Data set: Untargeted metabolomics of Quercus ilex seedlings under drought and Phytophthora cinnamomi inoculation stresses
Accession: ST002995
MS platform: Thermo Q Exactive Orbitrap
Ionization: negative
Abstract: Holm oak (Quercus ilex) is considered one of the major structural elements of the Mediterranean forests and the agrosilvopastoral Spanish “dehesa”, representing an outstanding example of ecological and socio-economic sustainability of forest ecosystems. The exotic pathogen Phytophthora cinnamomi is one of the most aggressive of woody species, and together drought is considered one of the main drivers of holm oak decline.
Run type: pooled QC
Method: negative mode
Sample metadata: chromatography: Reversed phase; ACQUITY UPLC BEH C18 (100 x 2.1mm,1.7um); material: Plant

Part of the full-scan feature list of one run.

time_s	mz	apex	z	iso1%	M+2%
308	161.024	1.9e6	1	11	-
309	130.944	1.6e6	-	-	-
309	429.083	1.4e6	1	23	-
309	491.057	8.9e5	1	24	-
309	757.292	1.8e6	1	41	14
309	555.208	1.0e6	1	34	-
309	285.134	8.2e5	-	-	-
309	527.235	7.8e5	1	35	-
310	591.151	8.5e6	1	31	7
310	483.164	8.1e6	1	22	-
310	421.163	5.7e6	1	21	28
310	501.198	1.7e6	1	24	-
310	601.214	1.6e6	1	31	-
310	448.182	1.6e6	1	23	-
310	517.138	1.1e6	1	37	-
310	551.151	1.0e6	1	23	-
310	385.186	8.6e5	1	25	-
310	433.208	7.7e6	1	26	3
310	199.097	2.6e6	1	14	-
310	420.093	1.0e6	1	21	-
310	451.218	2.6e6	1	25	-
310	451.103	9.5e5	1	30	-
311	433.114	4.4e6	1	23	-
311	485.188	1.3e6	1	23	-
311	479.119	8.5e5	1	22	-
311	131.071	2.4e6	1	8	-
312	553.192	1.2e6	1	25	-
312	171.066	1.2e6	-	-	-
312	127.076	8.3e5	-	-	-
312	293.101	8.0e5	-	-	-
312	627.229	3.4e6	1	34	8
312	495.151	9.6e5	1	26	-
312	630.038	9.5e5	2	65	-
312	619.047	8.1e6	2	59	-
312	581.223	1.7e6	1	34	-
312	585.219	1.3e6	1	30	-
312	668.036	8.8e5	2	54	-
312	529.153	3.9e6	1	25	5
312	487.101	3.5e6	1	22	6
312	513.137	2.6e6	1	22	-
312	495.208	2.5e6	1	27	-
312	227.071	1.7e6	1	14	-
312	425.101	1.4e6	1	25	33
312	451.138	1.3e6	1	19	34
313	503.117	8.0e6	1	25	4
313	389.124	5.6e6	1	20	3
313	563.234	1.6e6	1	28	-
313	206.082	5.9e6	1	13	-
313	453.101	1.9e6	1	20	-
313	537.197	1.6e6	1	30	-
313	483.091	1.2e6	1	19	-
313	625.141	1.2e6	1	36	-
313	470.986	1.2e6	1	21	66
313	356.994	9.9e5	1	16	60
314	301.119	6.3e6	1	17	-
314	521.177	3.5e6	1	26	7
314	503.211	3.0e6	1	23	-
314	415.112	1.1e6	1	18	-
314	401.181	2.4e6	1	21	-
314	465.104	2.1e6	1	25	-
314	441.161	1.8e6	1	17	-
314	477.068	1.7e6	1	21	-
314	201.113	1.2e6	1	10	-
314	469.169	9.7e5	1	21	-
314	487.195	8.4e5	-	-	-
314	493.135	1.6e6	1	26	-
315	182.082	1.1e6	-	-	-
315	317.103	9.4e5	1	22	-
315	497.130	5.5e6	1	24	5
315	441.083	4.4e6	1	26	5
315	78.959	2.7e6	-	-	-
315	611.123	2.2e6	1	24	5
315	337.093	1.8e6	1	17	-
315	555.074	1.3e6	1	30	-
315	451.124	1.3e6	1	23	-
315	267.085	1.3e6	1	15	-
315	565.117	1.2e6	1	27	-
316	113.989	6.6e6	-	-	-
316	553.213	3.5e6	1	27	-
316	621.201	1.1e6	1	21	-
316	167.035	1.2e6	-	-	-
316	463.147	8.3e5	1	28	-
316	363.120	7.3e6	1	17	5
316	417.044	5.9e6	1	19	3
316	581.223	1.3e6	-	-	-
316	627.229	1.2e6	1	36	-
316	301.036	9.7e5	1	20	-
316	477.113	9.2e5	1	15	-
316	195.066	8.4e5	-	-	-
317	403.161	2.5e6	1	20	-
317	443.060	9.0e5	1	23	-
317	535.203	8.2e5	1	23	-
317	597.219	7.9e5	1	41	-
317	377.181	6.8e6	1	21	3
317	445.169	1.1e6	1	20	-
317	329.066	8.4e5	1	21	-
317	307.103	8.2e5	-	-	-
317	403.067	1.7e6	1	17	-
317	233.043	1.0e6	-	-	-
318	357.061	4.2e6	1	19	-
318	471.054	2.5e6	1	20	-
318	549.172	1.4e6	1	23	-
318	216.928	1.1e6	-	-	-
318	371.134	9.5e5	1	23	-
318	409.135	5.4e6	1	16	4
318	413.145	3.3e6	1	26	-
319	441.161	3.0e6	1	20	-
319	259.166	2.2e6	1	14	-
319	391.161	2.1e6	1	20	-
319	477.104	1.1e6	1	21	-
319	231.027	1.4e6	1	12	-
319	119.050	1.2e6	-	-	-
319	391.103	9.3e5	1	23	-
319	505.096	9.3e5	1	25	-
319	271.116	1.6e6	1	12	-
319	361.140	1.5e6	1	19	-
319	447.151	1.2e6	1	20	-
319	617.113	8.4e5	1	38	-
319	495.151	1.2e6	1	28	56
319	605.166	9.7e5	1	41	-
320	186.113	7.1e6	1	10	-
320	427.182	1.6e6	1	21	-
320	170.985	8.0e5	-	-	-
320	393.156	2.8e6	1	22	-
320	305.160	1.2e6	1	17	-
320	327.108	1.0e6	1	15	-
320	579.193	8.2e5	1	22	-
320	465.176	1.0e6	1	30	-
320	601.214	9.7e5	1	31	-
320	469.052	8.2e5	2	54	-
321	387.091	8.7e6	1	15	3
321	415.125	4.8e6	1	22	3
321	269.101	8.2e5	-	-	-
321	175.025	6.6e6	1	7	-
321	449.109	1.5e6	1	27	18
321	273.098	1.4e6	1	18	-
321	605.186	1.9e6	1	28	-
321	589.169	1.4e6	1	28	-
321	387.060	1.2e6	1	22	-
321	559.180	9.1e5	1	32	-
322	481.135	1.4e6	1	29	-
322	491.192	1.2e6	1	23	-
322	289.083	1.2e6	1	23	-
322	357.070	9.3e5	1	15	-
322	593.076	7.7e5	1	26	24
322	577.060	7.7e5	1	22	-
322	591.133	7.8e6	1	26	6
322	547.070	1.3e6	1	21	-
322	547.157	8.6e5	1	32	-
322	521.177	4.5e6	1	29	7
322	387.166	3.8e6	1	17	-
322	575.117	7.8e5	1	24	-
323	407.135	1.1e6	1	19	-
323	519.153	8.2e5	1	23	-
323	423.179	2.1e6	1	20	33
323	193.050	1.1e6	-	-	-
323	138.020	1.0e6	-	-	-
323	450.197	8.0e5	-	-	-
323	130.944	2.6e6	-	-	-
323	521.202	1.1e6	-	-	-
323	511.240	9.7e5	1	29	-
323	855.254	7.8e5	1	57	-
324	363.130	8.6e5	-	-	-
324	567.208	5.2e6	1	31	6
324	787.266	4.8e6	1	39	12
324	401.181	2.0e6	1	24	-
324	507.208	1.5e6	1	29	-
325	597.219	7.9e6	1	31	8
325	549.172	6.2e6	1	30	7
325	499.180	4.0e6	1	26	-
325	551.212	3.0e6	1	32	-
325	409.135	1.6e6	1	18	-
325	211.061	8.9e5	-	-	-
325	649.190	7.7e5	1	24	-
325	461.166	5.4e6	1	21	-
325	377.181	5.1e6	1	21	-
325	553.175	2.4e6	1	22	-
325	879.214	1.0e6	1	49	20
325	421.162	9.6e5	1	23	-
325	475.159	8.4e5	-	-	-
325	259.110	5.4e6	1	14	32
325	321.110	4.3e6	1	14	-
325	130.944	4.0e6	-	-	-
325	414.062	1.7e6	1	17	-
325	529.153	9.3e5	1	31	-
325	165.056	9.2e5	-	-	-
325	117.929	2.3e6	1	10	-
325	413.145	1.7e6	1	23	-
325	537.159	1.6e6	1	22	-
326	113.989	8.9e6	-	-	-
326	164.957	6.5e6	-	-	-
326	363.145	8.6e6	1	22	3
326	130.944	4.6e6	-	-	-
326	641.135	2.3e6	1	36	-
326	403.161	1.1e6	1	20	-
326	463.171	8.1e5	1	22	-
326	78.959	2.9e6	-	-	-
326	449.109	1.5e6	1	23	-
326	235.022	1.4e6	-	-	-
326	555.208	1.1e6	1	37	-
327	413.218	1.7e6	1	23	-
327	435.166	1.0e6	1	26	-
327	123.045	9.3e5	-	-	-
327	363.120	6.6e6	1	19	4
327	359.135	6.0e6	1	17	-
327	493.193	1.7e6	1	26	18
328	85.066	9.0e6	1	6	-
328	113.061	7.6e6	1	7	-
328	157.050	5.7e6	1	9	-
328	115.040	5.0e6	1	8	-
328	129.056	2.3e6	1	6	-
328	435.224	1.8e6	1	26	-
328	325.051	1.3e6	1	12	-
328	401.143	1.0e6	1	19	-
328	441.176	9.1e5	-	-	-
328	257.064	9.0e6	1	10	34
328	505.193	4.4e6	1	21	-
328	377.124	2.2e6	1	25	-
328	287.054	2.0e6	1	9	-
328	453.101	1.9e6	1	20	-
328	309.035	1.8e6	-	-	-
328	427.182	1.5e6	1	21	-
328	261.134	1.3e6	1	14	-
328	389.124	8.8e5	1	24	-
328	519.244	8.3e5	1	27	-
328	433.114	4.6e6	1	25	-
328	621.143	3.8e6	1	32	7
328	483.091	1.4e6	1	18	-
328	257.046	1.1e6	1	16	-
328	227.129	9.8e5	-	-	-
328	435.130	8.7e5	1	21	-
329	373.054	3.4e6	1	17	-
329	467.167	1.3e6	1	23	-
329	421.114	2.5e6	1	22	-
329	741.298	8.7e5	1	47	-
329	305.114	2.6e6	1	18	-
329	619.201	2.0e6	1	37	8
330	535.107	2.8e6	1	27	6
330	649.190	2.2e6	1	33	20
330	665.206	1.9e6	1	33	-
330	587.190	9.8e5	1	26	-
330	203.129	7.6e6	1	11	-
330	501.195	7.0e6	1	24	4
330	645.240	1.8e6	1	37	-
330	485.179	1.1e6	-	-	-
330	417.044	8.3e5	1	17	-
330	549.172	4.9e6	1	30	10
330	483.162	2.0e6	1	24	-
331	271.116	7.7e5	-	-	-
331	567.208	2.5e6	1	24	-
331	507.169	2.0e6	1	20	-
331	587.140	1.5e6	1	28	-
331	521.203	1.1e6	1	31	-
331	491.154	8.7e5	1	19	-
331	633.216	3.7e6	1	32	7
331	679.221	2.9e6	1	29	6
331	663.206	2.8e6	1	28	-
331	713.076	2.5e6	1	33	10
331	479.156	1.4e6	1	26	-
331	651.076	1.1e6	1	36	40
331	601.206	9.6e5	1	37	32
331	553.175	9.4e5	1	23	-
331	683.086	9.2e5	1	35	-
331	505.157	8.6e5	1	26	-
331	593.148	8.5e5	1	29	-
331	637.081	2.9e6	1	35	-
331	613.083	2.4e6	1	32	-
331	485.189	2.0e6	1	25	-
331	499.202	8.2e5	1	20	-
332	523.203	6.3e6	1	22	-
332	399.129	3.3e6	1	25	-
332	459.149	1.7e6	1	23	-
332	201.113	1.6e6	1	10	-
332	345.134	1.4e6	1	19	-
332	315.124	1.0e6	1	19	-
332	415.088	9.6e5	-	-	-
332	561.196	8.5e5	-	-	-
333	509.223	8.8e6	1	26	-
333	451.103	3.5e6	1	27	5
333	577.211	2.8e6	1	30	-
333	78.959	2.7e6	-	-	-
333	603.229	1.3e6	1	32	-
333	398.088	1.2e6	1	32	-
333	113.989	6.8e6	-	-	-
333	489.125	9.3e5	1	19	-
333	443.153	3.8e6	1	21	-
333	393.177	1.8e6	1	22	-
333	200.129	1.3e6	-	-	-
334	435.224	1.4e6	1	28	-
334	207.931	1.1e6	-	-	-
334	523.182	9.3e5	1	32	-
334	451.124	1.5e6	1	26	-
334	463.182	5.1e6	1	20	4
334	195.066	2.2e6	1	11	-
335	273.077	3.5e6	1	19	-
335	137.024	3.3e6	1	8	-
335	387.070	3.1e6	1	19	-
335	359.124	1.3e6	1	22	-
335	445.170	1.2e6	1	20	-
335	477.067	5.3e6	1	22	4
335	441.083	2.8e6	1	23	-
335	495.187	2.2e6	1	29	-
335	511.240	2.1e6	1	26	-
335	591.190	1.2e6	1	25	-
335	319.082	1.1e6	1	22	-
335	317.124	1.1e6	1	17	-
335	481.135	1.0e6	1	34	-
335	249.964	8.8e5	1	21	-
335	166.994	8.7e5	-	-	-
335	235.926	2.1e6	-	-	-
335	567.208	1.9e6	1	40	-
335	487.146	1.8e6	1	23	-
335	555.075	9.8e5	1	30	-
336	449.072	4.6e6	1	22	-
336	660.208	1.8e6	1	39	11
336	509.166	1.2e6	1	26	-
336	199.097	9.8e5	-	-	-
336	487.182	1.8e6	1	20	-
336	363.015	9.3e5	-	-	-
336	359.135	5.2e6	1	21	3
336	249.022	1.7e6	1	15	-
336	491.167	1.2e6	1	24	-
337	379.197	3.6e6	1	19	-
337	265.075	2.0e6	1	13	-
337	627.229	1.2e6	1	34	-
337	431.025	2.2e6	1	22	-
337	247.064	2.2e6	1	12	-
337	449.036	1.8e6	1	19	-
337	843.287	1.7e6	1	52	-
337	481.062	1.1e6	1	24	-
337	532.966	8.3e5	1	31	-
338	867.090	8.4e6	1	45	13
338	144.923	1.9e6	-	-	-
338	261.134	1.1e6	1	16	-
338	134.895	9.5e5	-	-	-
338	589.191	9.3e5	1	29	-
338	403.161	1.1e6	1	21	-
338	463.052	9.4e5	-	-	-
338	541.208	8.7e5	-	-	-
338	501.029	3.1e6	-	-	-
338	605.206	1.2e6	1	26	-
338	377.161	8.8e5	1	20	-
338	497.334	8.7e6	1	28	4
338	537.198	2.7e6	1	27	-
338	173.082	2.6e6	1	9	-
338	569.264	1.2e6	1	39	-
339	443.132	4.5e6	1	16	-
339	431.192	3.9e6	1	23	-
339	617.133	3.5e6	1	25	6
339	381.132	3.0e6	1	19	30
339	487.306	2.2e6	1	29	26
339	583.280	1.5e6	1	38	-
339	565.322	1.3e6	1	36	-
339	183.102	1.2e6	-	-	-
339	514.324	9.1e5	1	34	-
339	515.174	8.2e5	-	-	-
339	541.135	4.4e6	1	30	5
339	505.193	1.2e6	1	21	-
339	408.151	1.1e6	-	-	-
340	577.190	2.7e6	1	26	-
340	175.097	1.2e6	-	-	-
340	279.124	1.0e6	-	-	-
340	499.180	8.7e5	1	31	-
340	593.206	3.7e6	1	25	-
340	463.086	2.3e6	1	24	-
341	359.135	6.0e6	1	18	4
341	581.224	3.7e6	1	31	7
341	477.198	2.7e6	1	26	-
341	559.218	1.3e6	-	-	-
341	565.229	2.6e6	1	29	11
341	611.234	2.1e6	1	27	7
341	367.152	1.0e6	-	-	-
341	563.195	1.4e6	1	26	-
342	551.213	5.5e6	1	30	-
342	485.188	3.2e6	1	19	-
342	539.174	2.1e6	1	26	16
342	505.208	2.0e6	1	27	-
342	435.129	1.1e6	1	28	-
342	465.198	7.9e5	1	29	-
342	495.208	8.3e6	1	25	4
342	471.187	3.3e6	1	24	-
342	541.208	9.8e5	1	52	-
342	507.169	3.8e6	1	25	-
342	429.153	1.1e6	1	23	-
343	307.140	2.8e6	1	15	-
343	377.161	2.7e6	1	22	-
343	393.177	2.3e6	1	23	-
343	491.154	1.9e6	1	20	-
343	368.056	1.6e6	1	17	-
343	130.944	3.9e6	-	-	-
343	259.110	2.2e6	1	16	40
343	441.199	1.7e6	1	23	-
343	337.127	1.3e6	1	18	-
343	515.191	1.0e6	1	23	-
343	521.166	4.3e6	1	32	-
343	179.108	1.5e6	1	16	-
343	599.198	8.1e5	1	26	-
344	535.218	6.9e6	1	28	-
344	539.234	2.8e6	-	-	-
344	523.182	2.3e6	1	28	-
